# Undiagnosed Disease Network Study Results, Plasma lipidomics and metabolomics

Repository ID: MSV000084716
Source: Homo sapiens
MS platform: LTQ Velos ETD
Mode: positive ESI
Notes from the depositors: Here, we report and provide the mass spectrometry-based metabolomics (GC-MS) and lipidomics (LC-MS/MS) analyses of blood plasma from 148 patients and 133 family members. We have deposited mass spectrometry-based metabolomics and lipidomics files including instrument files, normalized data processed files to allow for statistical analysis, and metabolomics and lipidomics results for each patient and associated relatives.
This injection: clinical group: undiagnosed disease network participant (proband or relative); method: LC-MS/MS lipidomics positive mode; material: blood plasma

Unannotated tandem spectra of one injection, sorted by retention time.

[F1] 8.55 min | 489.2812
60-100%: 471.4262
25-60%: 472.4004,480.8822
5-25%: 470.7761,429.3520,359.3208,431.3991,453.4889,401.3498,454.3372

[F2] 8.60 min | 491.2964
60-100%: 474.4499,475.3772
25-60%: 473.4848,362.2300,432.3137,457.2657
5-25%: 447.4202,157.1016,113.1211,403.3690

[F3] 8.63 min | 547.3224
60-100%: 433.3320,99.0438,123.0802,133.0855
25-60%: 146.9826,184.0743,97.0648,109.1013,104.1072,397.3105

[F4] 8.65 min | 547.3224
60-100%: 529.2838
25-60%: 530.2416
5-25%: 487.1689,433.3744,417.2585,489.2755,459.2051,512.2889,511.2994,485.4186

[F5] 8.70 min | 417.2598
60-100%: 401.2575
5-25%: 383.2883,99.0879,341.1756,358.2126,97.1017,288.2260,123.0983,113.0776,157.1809

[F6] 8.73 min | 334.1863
60-100%: 317.1684,316.2328
25-60%: 171.1715,101.1063
5-25%: 299.1489,99.0879,149.0719,157.1846,115.0653,169.1492

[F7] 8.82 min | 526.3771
60-100%: 508.3589,184.0615
25-60%: 185.0269,507.3960
5-25%: 186.0551,509.3460
0-5%: 506.4524,124.9777

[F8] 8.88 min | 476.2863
60-100%: 459.3318
25-60%: 460.2863
5-25%: 441.3830,417.2044,458.3787,419.2899,431.4367,469.0169,194.1581,347.2119

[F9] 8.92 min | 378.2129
60-100%: 378.2131
25-60%: 361.1474,360.1353
5-25%: 99.0208,157.1080,115.1314,248.0893,111.1211,97.0790,141.1625

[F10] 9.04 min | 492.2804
60-100%: 474.4594,475.3165
25-60%: 473.4973,362.1626,432.2227,457.2147
5-25%: 113.1034,157.0146,456.4266,123.1358

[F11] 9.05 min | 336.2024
60-100%: 318.3123,319.3006
5-25%: 301.3355,222.1982,276.0967,290.2395,300.3620,249.1458,123.1197,274.3256

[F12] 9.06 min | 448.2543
60-100%: 431.2010
25-60%: 430.3498,413.1602,318.2593,141.1424
5-25%: 290.1738,169.0229,371.2489,99.0782,429.4561

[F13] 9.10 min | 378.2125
60-100%: 360.2330,361.1786,99.0022
25-60%: 157.1310,113.0145,101.0903,97.1291,123.0529,115.1180,318.2277

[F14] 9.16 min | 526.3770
60-100%: 508.4162,507.4510
25-60%: 184.0538
5-25%: 185.0756,186.1121
0-5%: 506.4298

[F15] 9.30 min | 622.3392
60-100%: 562.3087
25-60%: 604.4476
5-25%: 563.3563,605.3525,506.3161,503.2326,613.2134,603.5235,613.9792,481.3617

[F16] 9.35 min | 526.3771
60-100%: 508.4065
5-25%: 184.0644,509.3635,185.0562,507.5340
0-5%: 186.0488,506.4429,283.3270

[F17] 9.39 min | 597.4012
60-100%: 219.1487
5-25%: 580.3080,579.2288
0-5%: 524.3822,467.2291,537.3910,523.4727,353.2097,539.3865,203.1573

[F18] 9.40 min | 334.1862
60-100%: 317.2518
25-60%: 316.2330,101.0659,97.1293
5-25%: 115.1027,299.2538,157.1122,169.1313,99.1279,171.1671

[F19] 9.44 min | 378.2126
60-100%: 360.2305,361.2728,99.0010,157.1639
25-60%: 115.0437,97.0947,343.1238,113.0648,318.2807,111.0621

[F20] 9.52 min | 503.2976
60-100%: 461.2644
5-25%: 443.2535,341.3055
0-5%: 120.9661,195.0030,145.9978,381.2975,164.0087

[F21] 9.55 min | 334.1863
60-100%: 317.0889,316.1957
25-60%: 171.0213,168.9958,115.0959,97.1185
5-25%: 99.0938,113.0645,167.1797,109.0029

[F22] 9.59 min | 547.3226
60-100%: 529.5483,530.3582
25-60%: 528.9226,487.3541,417.2694
5-25%: 489.3777,511.3429,459.3818,488.3251,503.4521

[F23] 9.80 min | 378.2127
60-100%: 378.2099
25-60%: 360.2603,361.2581,99.0456
5-25%: 115.1540,97.1144,248.2532,141.0995,157.0297,231.1612

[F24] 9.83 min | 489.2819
60-100%: 471.3011
25-60%: 472.2422,480.8657
5-25%: 431.2429,401.1806,429.2175,359.1949,454.1978,443.3816,444.7456

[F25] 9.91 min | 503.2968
60-100%: 485.3949
25-60%: 486.3264,467.4849
5-25%: 415.3442,309.2623,443.2472,445.2246,373.2480,468.2639,457.5182

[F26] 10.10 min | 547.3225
60-100%: 529.4355,530.4083
5-25%: 487.2899,417.3719,528.6241,489.3792,512.3192,459.3323,503.3914,511.2983

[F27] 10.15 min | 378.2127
60-100%: 360.1803,361.1964
25-60%: 99.0666,248.0800,97.1071,111.0284,157.1031,343.1377,113.1023,115.0304

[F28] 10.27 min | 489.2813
60-100%: 471.4546
25-60%: 480.8138,445.3466,472.2946,446.3211
5-25%: 470.8202,429.3024,359.2106,443.3910,401.2091

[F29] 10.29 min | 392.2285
60-100%: 375.2822,374.3219
25-60%: 357.3029,112.9551
5-25%: 157.1024,149.0664,356.3475,280.2894,279.1695,99.0930

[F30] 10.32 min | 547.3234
60-100%: 529.4352,530.3023
25-60%: 417.2571,487.1523,528.5732
5-25%: 489.3716,512.3456,511.1858,459.3938,503.2238

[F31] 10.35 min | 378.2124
60-100%: 360.1600,361.1997
25-60%: 157.0479,115.1233,98.9933,248.0727,113.1227,97.1044,141.0953,123.1022

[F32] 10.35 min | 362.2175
60-100%: 345.1875
25-60%: 344.2287
5-25%: 99.1207,97.1142,157.0575,113.0862,327.1838,123.1202,302.1965,115.0513

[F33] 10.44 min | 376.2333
60-100%: 359.1870,376.2345
25-60%: 157.0399,358.4254,99.1308,341.1666
5-25%: 316.2447,113.0422,97.0679,115.1176

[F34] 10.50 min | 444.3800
60-100%: 427.2806
5-25%: 409.3570,311.3174,325.3037,398.9682,381.3467,367.2368,384.2623,385.1888
0-5%: 283.2876

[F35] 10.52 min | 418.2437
60-100%: 401.2903
25-60%: 402.2137
5-25%: 363.1375,359.1028,275.2752,383.2707,331.1776,127.0920,361.1602,319.1655

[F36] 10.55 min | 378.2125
60-100%: 360.0692,361.1943
25-60%: 97.0795,115.1366,248.2536,113.1102,343.2706,123.1545
5-25%: 101.0504,157.0872

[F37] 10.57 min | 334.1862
60-100%: 317.2170,316.2120
25-60%: 101.0147,171.1018,97.0977
5-25%: 299.1285,149.0860,157.1393,111.0883,115.0564

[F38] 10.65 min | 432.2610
60-100%: 415.3949,416.3106
5-25%: 373.1555,398.3334,321.0406,375.2238,313.2959,345.3307,397.3491,387.4366

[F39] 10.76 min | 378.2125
60-100%: 361.2413,360.2659
25-60%: 113.0204,157.1259,101.0686,111.1151,343.2725,248.2831
5-25%: 123.1427,125.0732

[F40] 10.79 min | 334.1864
60-100%: 317.2635
25-60%: 316.2274
5-25%: 299.2593,101.1157,171.0484,169.0724,123.1338,113.0916,167.1471,115.1156

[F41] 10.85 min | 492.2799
60-100%: 492.2765,474.3466
25-60%: 475.2797
5-25%: 362.2970,432.3143,473.5714,457.2321,113.0611,248.0152,123.0695

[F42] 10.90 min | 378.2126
60-100%: 361.2545,360.4134,97.0095,98.9982
25-60%: 157.0892,115.0585,248.1129,141.1592,318.0960,113.0811

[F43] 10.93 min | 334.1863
60-100%: 317.2739
25-60%: 316.3396
5-25%: 101.0840,97.1189,299.0836,169.0955,113.1333,155.1307,215.1709,149.0910

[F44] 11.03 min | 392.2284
60-100%: 375.2543,374.2617
25-60%: 149.0843,113.0135,280.2122,357.1835,150.0430
5-25%: 279.2381,157.1451,262.1924

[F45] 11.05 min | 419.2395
60-100%: 360.8392
5-25%: 123.0803
0-5%: 123.1179,401.2812,133.0869,109.1011,137.0965,149.1327,195.1247,219.0626

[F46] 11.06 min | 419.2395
60-100%: 401.3174
25-60%: 402.2048
5-25%: 363.2136,361.1861,275.2075,383.3423,195.1721,359.1873,331.3033,373.2778

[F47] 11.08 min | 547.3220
60-100%: 529.4366
25-60%: 530.3173,487.2360,528.7021
5-25%: 417.1895,459.2201,511.5427,489.2465,503.4120,512.3682

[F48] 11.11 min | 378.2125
60-100%: 361.1776,360.2527
25-60%: 113.0323,248.2173,99.1117,157.1901,115.1291,101.0732,111.1293,141.0822

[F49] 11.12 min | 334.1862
60-100%: 317.2163
25-60%: 316.2783,115.0535,299.2000,101.1109
5-25%: 171.1972,169.1786,149.1339,99.1090,111.1078

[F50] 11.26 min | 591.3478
60-100%: 591.3519
25-60%: 573.4507,574.4586
5-25%: 533.1844,531.4260,461.2741,572.6308,555.3887,503.3191,547.1674

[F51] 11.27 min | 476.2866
60-100%: 459.2997
25-60%: 460.2457
5-25%: 417.3081,458.3665,419.3191,436.4965,441.4896,347.3148,377.2097,389.3726

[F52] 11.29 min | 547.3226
60-100%: 529.4341
25-60%: 530.3783,487.2281,528.6186
5-25%: 489.2583,417.2008,485.4023,512.2390,503.3129,459.4358

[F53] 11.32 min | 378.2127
60-100%: 360.2467,361.1617
25-60%: 115.0166,97.0514,99.0843,156.9865,113.1121,248.1666,111.1044,141.1562

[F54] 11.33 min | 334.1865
60-100%: 317.2270,316.1586
25-60%: 169.1230,97.0912,101.0973,115.0740,171.1761
5-25%: 99.0567,157.0519,299.2267

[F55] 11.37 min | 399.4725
60-100%: 199.0730
25-60%: 299.1625
5-25%: 143.0103,267.1199,123.0414,101.0957,124.9998,98.9840
0-5%: 195.0989,381.3155

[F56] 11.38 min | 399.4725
60-100%: 299.1736
5-25%: 199.0564,381.3088,311.2733
0-5%: 339.2194,353.3821,267.2434,255.1790,300.1309,269.2096

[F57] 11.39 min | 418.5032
60-100%: 401.2718,376.4015
25-60%: 377.3973,400.2679,383.2178
5-25%: 360.8826,341.1945,357.3867,373.2505,157.0349

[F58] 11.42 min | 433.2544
60-100%: 98.9842,313.3014,113.0592
25-60%: 171.1489,312.2973,415.3225,154.1225,375.4118,181.1174,220.2067

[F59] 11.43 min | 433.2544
60-100%: 415.2772,416.2777
5-25%: 373.2791,345.2891,375.3441,397.1878,313.3062,389.2742,398.3925,392.3982

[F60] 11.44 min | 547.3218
60-100%: 529.4539
25-60%: 530.3946,487.3022
5-25%: 417.2672,528.7074,489.3123,459.2783,501.3704,503.3792,512.3641

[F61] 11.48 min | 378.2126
60-100%: 361.2159
25-60%: 99.0637,115.1240,113.1523,157.0533,248.2338,123.1578
5-25%: 318.2394,101.0595,137.0904

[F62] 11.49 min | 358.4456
60-100%: 92.0672
25-60%: 316.8344,317.8407,322.2407,335.6726,205.9837,104.0189,321.8517,155.9105

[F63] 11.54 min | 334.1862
60-100%: 317.1339,316.2550
25-60%: 97.0399,171.1489
5-25%: 113.0908,215.1551,115.1169,157.0426,169.0916,99.1389

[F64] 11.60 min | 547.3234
60-100%: 529.4701
25-60%: 530.3627,417.2183
5-25%: 487.2558,489.3815,528.5944,459.1715,512.3672,503.3859,511.4337

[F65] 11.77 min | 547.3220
60-100%: 529.4481
25-60%: 530.3342
5-25%: 487.4013,489.3569,417.1873,528.6964,512.2930,459.3773,511.3950,473.3956

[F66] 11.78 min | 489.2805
60-100%: 335.1169,317.1062
25-60%: 489.2812,204.9810
5-25%: 222.9908,353.1291,471.4208,133.0864,265.0026,123.1161

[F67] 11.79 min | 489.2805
60-100%: 471.2367,377.0768
25-60%: 317.0827,472.2050,480.7759
5-25%: 429.1654,401.2105,431.2316,445.2375,453.3812

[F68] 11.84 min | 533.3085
60-100%: 515.3921,524.8372
25-60%: 473.0733,516.2576
5-25%: 403.2715,497.3626,475.3188,343.2424,459.3179,457.3113

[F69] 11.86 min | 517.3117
60-100%: 499.3335,457.2654
25-60%: 500.3859,443.2484,387.1376,459.1590
5-25%: 481.2420,473.0351,429.2710,482.2517

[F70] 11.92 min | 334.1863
60-100%: 317.2233
25-60%: 316.2253,101.1143,299.2191,97.1271
5-25%: 171.1260,113.1116,169.1058,149.0965,99.0875

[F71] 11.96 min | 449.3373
60-100%: 431.2823
25-60%: 389.2422
5-25%: 432.2469,391.1849,361.1385,335.2994,413.2497,319.1902,405.2562,403.3998

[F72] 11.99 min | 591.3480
60-100%: 573.4599
25-60%: 574.4755,531.2234,461.3056,533.2645
5-25%: 572.7795,555.3186,547.2468,503.4255,517.2502

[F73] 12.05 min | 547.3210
60-100%: 529.4460
25-60%: 530.3547
5-25%: 417.2440,487.2238,489.2759,528.5607,459.2971,512.4521,473.2057,511.4451

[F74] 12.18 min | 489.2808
60-100%: 317.1066,335.1166
25-60%: 204.9812
5-25%: 222.9921,471.4214,133.0856,265.0046,353.1219,377.1367,97.0642

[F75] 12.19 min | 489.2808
60-100%: 471.3931
25-60%: 472.2679,377.1798,317.1244,480.7968
5-25%: 429.1958,431.3132,401.3357,335.1700,445.3175

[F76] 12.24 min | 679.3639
60-100%: 621.4548
25-60%: 661.4427,662.5021
5-25%: 500.5368,619.4041,549.3760,663.4914,262.2340,620.5939,591.4402

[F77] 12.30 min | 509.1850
60-100%: 453.1512
5-25%: 223.0625,279.0948
0-5%: 397.0873,453.8158,241.1106,297.1328

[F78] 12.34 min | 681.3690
60-100%: 622.3501,621.3274
5-25%: 500.4755,672.4675,262.2880,663.4230,518.5483,639.2683,551.3618,263.2827

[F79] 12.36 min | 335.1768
60-100%: 279.0520
25-60%: 243.2153,271.1565
5-25%: 223.0875,317.2706,277.1067,281.1843,215.1815,213.1402,204.9554

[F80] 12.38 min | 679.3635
60-100%: 591.6276
25-60%: 662.3801,660.7436,271.2635,547.6470,549.3737,644.2938
5-25%: 455.1647,521.4238,535.2200

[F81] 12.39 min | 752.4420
60-100%: 734.5889,621.4572,735.6030
25-60%: 733.9724,622.3779,692.4969,717.5630,416.4147
5-25%: 740.7318,677.9678

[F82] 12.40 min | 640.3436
60-100%: 623.4442
5-25%: 584.2872,434.2712,622.4938,583.3553,283.2232,582.2927,510.2683,433.2995
0-5%: 509.4072

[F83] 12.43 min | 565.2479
60-100%: 509.1884
5-25%: 335.2506,271.1917,565.2533,453.1489
0-5%: 241.1908,279.1919,215.1718,510.1396,547.3961

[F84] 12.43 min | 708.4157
60-100%: 621.4752
25-60%: 578.4369,632.6590,691.7184,690.5359,518.4263,649.3588,648.6100,396.2610,486.5680

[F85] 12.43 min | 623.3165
60-100%: 623.3174
25-60%: 434.1578
5-25%: 433.1544,435.1603,244.9978
0-5%: 377.0919,378.0963,147.1170,511.1895,510.1892

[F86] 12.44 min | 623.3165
60-100%: 567.2684
25-60%: 566.2363,511.2183
5-25%: 510.2343,336.2208,272.2101,337.1833,271.1876,335.2268,434.1538

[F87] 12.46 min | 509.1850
60-100%: 453.1227
5-25%: 223.0258,279.1616
0-5%: 397.0757,491.4250,453.9816,297.1175,241.1532,449.3120

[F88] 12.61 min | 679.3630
60-100%: 661.3723,662.5558
25-60%: 619.3432,549.3908
5-25%: 621.3413,435.1147,433.3834,635.5115,493.2484,491.4122

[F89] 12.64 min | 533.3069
60-100%: 515.3138
25-60%: 524.7235,473.3612,516.2588,475.1615,403.2051
5-25%: 497.3676,445.1346,498.3694,433.3490

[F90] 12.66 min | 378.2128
60-100%: 378.2180
25-60%: 360.2530,361.2627,97.0632,157.0739
5-25%: 115.1182,99.0940,248.1567,113.1214,141.1545

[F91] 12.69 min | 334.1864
60-100%: 317.1469,316.2373
25-60%: 97.1235,169.0272,171.1293,101.0650,113.0802
5-25%: 115.0817,109.1120,167.0887

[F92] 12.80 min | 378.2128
60-100%: 360.2510,361.2009
25-60%: 97.0961,99.0994,115.0492,157.1750,113.1340,141.1376,248.2354
5-25%: 318.3240

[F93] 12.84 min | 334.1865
60-100%: 317.1049,316.1406
25-60%: 169.0171,97.0852,299.2193,101.0629,157.0735,171.1232,109.1149,274.1753

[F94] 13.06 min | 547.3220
60-100%: 529.4919
25-60%: 530.3989,487.2464
5-25%: 417.2541,528.4564,512.3871,489.2552,538.7448,473.3472,511.3450

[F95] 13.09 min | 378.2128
60-100%: 361.2664,360.2557,99.1205
25-60%: 97.0938,115.0329,113.0883,157.1053,248.2169,111.1179,141.1221

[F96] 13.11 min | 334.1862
60-100%: 317.1371,316.1061
25-60%: 101.1317,169.1580,171.0397,167.1787,113.0493
5-25%: 149.1037,115.0821,274.2327

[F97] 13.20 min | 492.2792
60-100%: 474.3643,475.3201
25-60%: 362.1804,473.5263,432.1745
5-25%: 457.2485,123.0699,157.1165,113.0983,404.2913

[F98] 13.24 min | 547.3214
60-100%: 529.4110,530.3165
25-60%: 487.1723
5-25%: 417.1712,528.5406,489.3201,512.3591,459.2491,501.4547,511.4297

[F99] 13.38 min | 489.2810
60-100%: 471.2988
25-60%: 472.2140,480.7574
5-25%: 377.1718,429.2193,317.1297,431.2943,401.1685,453.3438,433.3409

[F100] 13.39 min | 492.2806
60-100%: 474.4389,475.2756
25-60%: 362.3137,473.4898,432.3158
5-25%: 457.3434,483.8221,115.0676,456.1748,433.3968
